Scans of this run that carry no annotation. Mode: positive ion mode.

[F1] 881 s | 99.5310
74.9375  7 | 78.9972  9 | 79.0186  4 | 87.0042  30 | 88.0043  43 | 88.0263  5 | 89.0036  10 | 96.0096  19 | 97.0095  100 | 97.0278  13 | 98.0071  21

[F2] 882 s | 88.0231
74.9403  18 | 82.9988  34 | 85.0073  41 | 86.0049  100

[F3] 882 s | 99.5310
74.9359  4 | 78.9982  3 | 79.0183  5 | 84.9602  2 | 87.0039  67 | 87.0261  2 | 88.0045  19 | 88.0242  25 | 88.1208  3 | 88.9995  2 | 90.0083  3 | 92.9484  7 | 96.0091  60 | 97.0095  100 | 97.0266  21 | 98.0073  18

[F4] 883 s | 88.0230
79.8762  18 | 86.0040  100 | 88.0208  30

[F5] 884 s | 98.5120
77.9974  10 | 79.0160  3 | 79.9755  3 | 86.9751  2 | 87.0034  84 | 87.0566  3 | 88.0051  5 | 88.0227  8 | 90.0087  2 | 90.9464  5 | 95.0159  3 | 95.1028  4 | 96.0089  100 | 97.0089  29

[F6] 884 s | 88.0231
74.9331  20 | 77.0043  21 | 86.0039  100

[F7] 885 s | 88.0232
76.8734  9 | 78.0035  14 | 86.0066  100

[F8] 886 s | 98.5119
77.9990  7 | 86.0055  5 | 87.0041  100 | 88.9503  3 | 90.9458  5 | 95.0125  4 | 96.0092  95 | 97.0096  5

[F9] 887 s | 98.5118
78.0009  4 | 86.0062  6 | 87.0037  100 | 90.9481  7 | 96.0091  91 | 97.0093  6

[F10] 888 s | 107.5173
78.9958  9 | 86.0050  75 | 87.0036  24 | 88.9508  7 | 90.9470  8 | 94.9818  10 | 95.0096  100 | 96.0087  20 | 97.0090  23 | 98.0151  21 | 99.9495  7 | 102.9459  7

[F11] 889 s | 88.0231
77.9994  60 | 82.9995  13 | 85.0053  7 | 86.0057  100

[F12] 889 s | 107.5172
86.0074  100 | 87.0059  34 | 88.9210  8 | 90.9494  9 | 95.0106  90 | 96.0068  15 | 96.9594  5 | 97.0032  8 | 97.9555  10 | 103.1076  12 | 104.0345  14 | 105.0137  29

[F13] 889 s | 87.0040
85.0056  16 | 87.0046  100

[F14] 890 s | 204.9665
78.9998  18 | 100.9706  18 | 105.9372  18 | 114.9668  19 | 116.9481  23 | 125.9612  18 | 128.9504  24 | 133.0113  38 | 135.9667  29 | 137.0717  18 | 137.9890  24 | 141.9578  18 | 153.9514  23 | 156.9924  18 | 161.1086  18 | 166.1507  25 | 167.9672  31 | 169.9733  18 | 180.0150  21 | 180.9142  27 | 181.9466  26 | 185.0616  60 | 186.9600  38 | 189.9380  29 | 190.0025  21 | 190.0706  24 | 192.0391  100 | 194.9867  36 | 204.9682  60

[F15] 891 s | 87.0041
77.0012  100 | 78.4753  20 | 87.0056  42

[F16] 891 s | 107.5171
77.0021  15 | 78.9999  15 | 83.0133  13 | 83.9491  11 | 86.0053  70 | 87.0016  13 | 90.9500  17 | 94.9932  17 | 95.0113  100 | 95.0310  13 | 96.0105  15 | 97.0079  10 | 98.0171  13 | 104.0134  13 | 104.0387  26

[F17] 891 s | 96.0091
77.9405  40 | 81.0330  43 | 85.0046  52 | 86.0076  100 | 96.0094  68

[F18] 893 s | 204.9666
95.0590  22 | 98.0249  44 | 125.0194  30 | 128.9480  22 | 129.9518  39 | 130.9634  24 | 131.9349  29 | 135.9645  26 | 141.9745  31 | 146.9612  20 | 156.9779  55 | 158.0003  37 | 160.0134  57 | 160.9111  23 | 164.8588  20 | 167.9581  51 | 169.0212  100 | 172.0246  97 | 175.0004  33 | 175.0234  32 | 178.1583  31 | 178.9623  37 | 180.9604  46 | 181.9494  37 | 183.0319  29 | 183.9637  22 | 185.0636  34 | 189.1094  22 | 191.9549  26 | 192.0375  25 | 192.0982  23 | 193.8759  32 | 197.9462  39 | 201.9400  21 | 202.0776  26 | 204.9687  44

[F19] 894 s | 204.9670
84.9577  17 | 86.9617  12 | 105.0337  16 | 108.9567  10 | 114.9713  18 | 115.9798  13 | 128.9535  14 | 132.9572  10 | 135.9729  12 | 136.9874  19 | 141.9831  12 | 147.0929  12 | 155.0135  16 | 159.9667  11 | 160.1436  13 | 161.0395  10 | 169.0490  15 | 172.0261  11 | 180.9678  11 | 180.9827  10 | 181.0097  12 | 181.0341  9 | 181.9476  20 | 182.9213  15 | 185.0618  18 | 186.8989  11 | 186.9626  31 | 187.9571  18 | 189.9561  13 | 190.0680  11 | 191.9499  14 | 191.9779  13 | 192.0416  100 | 195.9649  9 | 200.9405  12 | 204.9692  63

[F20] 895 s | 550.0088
94.8743  3 | 95.0103  5 | 113.9640  8 | 115.9595  23 | 133.9699  19 | 247.9336  6 | 256.9776  5 | 267.0568  4 | 268.9195  4 | 319.9314  4 | 321.9252  4 | 339.9397  3 | 401.7370  3 | 453.9457  5 | 454.2120  4 | 454.9314  5 | 471.4823  5 | 475.1354  3 | 489.7758  3 | 502.7509  3 | 509.0693  3 | 514.7509  3 | 517.9968  4 | 521.6977  4 | 525.9946  10 | 526.9009  6 | 526.9922  100 | 527.4125  5 | 527.4915  33 | 527.9976  5 | 529.0068  3 | 537.9937  6 | 538.4959  10 | 538.9997  11 | 539.9986  4 | 545.9438  4

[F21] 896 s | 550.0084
111.9690  3 | 115.9587  20 | 131.9732  7 | 133.9684  29 | 151.9840  10 | 184.9563  4 | 212.9095  4 | 236.9595  3 | 247.9354  13 | 259.9350  6 | 321.9317  4 | 340.9364  3 | 432.9496  4 | 463.7131  4 | 471.4971  3 | 480.2408  3 | 484.2539  3 | 491.4456  3 | 495.0656  4 | 496.7552  3 | 506.2357  4 | 506.7247  4 | 517.9852  5 | 525.9839  12 | 526.9913  100 | 527.1646  4 | 527.4949  38 | 527.9902  6 | 528.9948  4 | 536.0143  5 | 536.9900  4 | 537.5060  5 | 537.9994  4 | 538.5013  20 | 539.0061  6 | 539.5037  6

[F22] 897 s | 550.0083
95.0086  8 | 116.9422  6 | 133.9734  8 | 134.9679  8 | 202.9649  8 | 278.9196  6 | 321.9292  7 | 421.7570  8 | 456.3808  9 | 458.7212  9 | 466.7440  8 | 476.2640  12 | 487.7480  5 | 503.2604  18 | 512.0319  12 | 513.7385  9 | 514.0783  10 | 517.9880  9 | 522.2552  6 | 523.7220  6 | 523.7944  13 | 526.4926  16 | 526.9909  55 | 527.4983  49 | 529.7987  5 | 536.9991  13 | 538.4408  11 | 538.4999  100 | 539.0002  32 | 539.5038  30 | 542.4585  7

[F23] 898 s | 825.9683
148.1330  3 | 193.9473  3 | 210.9242  3 | 245.8892  4 | 247.9219  3 | 259.9424  4 | 263.9026  6 | 265.9015  5 | 266.8836  4 | 337.9044  8 | 355.9079  5 | 357.8947  3 | 358.8981  5 | 359.9406  3 | 449.9123  7 | 467.9226  4 | 469.9181  8 | 471.9068  3 | 561.9258  3 | 565.9552  4 | 579.9427  5 | 581.9446  17 | 583.9336  3 | 640.5845  3 | 675.9506  3 | 693.9549  12 | 695.9380  7 | 702.5855  3 | 711.9742  3 | 726.9574  3 | 748.1927  4 | 756.2568  3 | 789.9852  4 | 822.0153  3 | 823.0216  3 | 825.9628  100

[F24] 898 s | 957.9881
109.1004  7 | 321.9341  7 | 413.9408  7 | 441.9921  7 | 469.9244  6 | 473.9741  9 | 489.9340  7 | 499.5171  9 | 510.9236  7 | 565.9308  9 | 580.9550  6 | 581.9247  7 | 677.9990  7 | 691.9650  8 | 711.9484  6 | 713.9474  5 | 724.6946  6 | 727.8448  9 | 745.1324  10 | 790.0048  7 | 801.4310  11 | 821.1058  6 | 825.9377  12 | 825.9839  13 | 826.9642  6 | 827.0068  7 | 827.6024  8 | 828.2232  6 | 828.9144  11 | 833.5367  12 | 852.5151  11 | 861.2448  11 | 871.0551  9 | 872.1078  9 | 876.8278  9 | 957.9848  100

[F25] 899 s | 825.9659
175.9831  3 | 236.9616  3 | 243.9021  2 | 245.8844  3 | 246.9184  2 | 250.9103  2 | 263.9025  6 | 265.8983  6 | 293.8913  2 | 321.9266  2 | 335.9051  5 | 337.9002  5 | 355.9085  5 | 357.9036  3 | 358.8904  4 | 359.9146  2 | 447.9138  3 | 449.9093  4 | 469.9153  6 | 471.9168  3 | 476.9175  2 | 559.9277  3 | 579.9490  3 | 581.8948  3 | 581.9359  9 | 583.9411  2 | 601.9365  3 | 653.9241  3 | 677.9884  2 | 693.8622  3 | 693.9462  6 | 694.9506  2 | 695.9438  3 | 711.9573  3 | 774.2955  2 | 825.9673  100

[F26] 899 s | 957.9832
139.8876  12 | 177.9861  11 | 254.9734  7 | 257.9587  11 | 304.9414  10 | 355.9074  7 | 383.9754  5 | 449.9067  10 | 457.9617  7 | 543.9622  8 | 582.9630  7 | 601.8992  8 | 601.9451  9 | 671.9681  6 | 675.9761  7 | 677.9771  17 | 714.8944  5 | 714.9471  24 | 751.4634  11 | 754.7404  13 | 758.2249  14 | 790.0016  7 | 805.8852  9 | 805.9716  22 | 810.8015  13 | 832.2192  12 | 837.2505  6 | 860.8868  16 | 865.5024  11 | 869.2316  11 | 897.0811  8 | 914.1297  13 | 957.9904  100

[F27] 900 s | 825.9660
140.9975  2 | 245.8895  2 | 256.9643  2 | 263.9041  11 | 265.8983  9 | 315.9022  2 | 321.9269  2 | 337.8979  4 | 338.9077  3 | 339.8875  2 | 339.9052  2 | 355.9008  4 | 357.8646  2 | 357.9023  5 | 360.8889  2 | 412.9335  2 | 449.9128  3 | 469.9234  7 | 471.9089  2 | 474.9129  2 | 531.9528  3 | 561.9252  2 | 565.9562  2 | 572.0120  2 | 579.9265  2 | 581.9388  8 | 582.9256  2 | 583.9271  3 | 677.9778  2 | 693.9485  13 | 694.9400  3 | 694.9863  2 | 717.0619  2 | 762.2026  2 | 822.0499  2 | 825.9637  100

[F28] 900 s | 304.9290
97.0637  9 | 127.8621  5 | 135.0832  5 | 145.8765  8 | 148.0124  10 | 173.8690  9 | 178.9191  6 | 191.8783  6 | 196.0685  10 | 201.8650  9 | 208.8835  8 | 213.8815  9 | 226.9006  10 | 227.8720  15 | 227.8962  9 | 235.0212  6 | 235.8595  15 | 237.8826  8 | 245.8992  26 | 251.8854  8 | 252.8827  11 | 253.8340  11 | 253.8860  40 | 258.8847  7 | 261.9149  11 | 263.9066  100 | 280.8022  7 | 280.8630  6 | 281.8793  14 | 281.9172  70 | 282.8864  6 | 283.8968  6 | 284.8962  13 | 290.8957  7 | 295.2273  6 | 304.9311  10

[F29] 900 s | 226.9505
84.9446  9 | 91.0548  15 | 104.9622  12 | 114.9745  13 | 118.9398  21 | 128.9501  44 | 131.0486  18 | 131.9728  8 | 134.9548  8 | 141.9585  14 | 142.9599  12 | 144.0570  11 | 145.9277  28 | 146.9596  13 | 148.9153  7 | 154.9624  7 | 157.9668  10 | 163.0384  7 | 163.9379  97 | 174.9803  11 | 175.0384  20 | 179.9517  9 | 181.9501  100 | 184.9663  47 | 186.9555  58 | 191.9339  7 | 194.9397  9 | 195.9658  7 | 201.0558  10 | 204.9678  50 | 206.9304  7 | 209.9577  8 | 213.0538  11 | 214.0648  12 | 218.9168  8 | 226.9521  8

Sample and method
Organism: Citrus sinensis
Mass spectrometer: maXis 4G
Preparation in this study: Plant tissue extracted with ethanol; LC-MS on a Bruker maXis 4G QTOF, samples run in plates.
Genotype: rootstock: Sour Orange
Material: Budwood
Strain: Parson Brown
Hlb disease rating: 0.5
Health: Unclassified
Dataset: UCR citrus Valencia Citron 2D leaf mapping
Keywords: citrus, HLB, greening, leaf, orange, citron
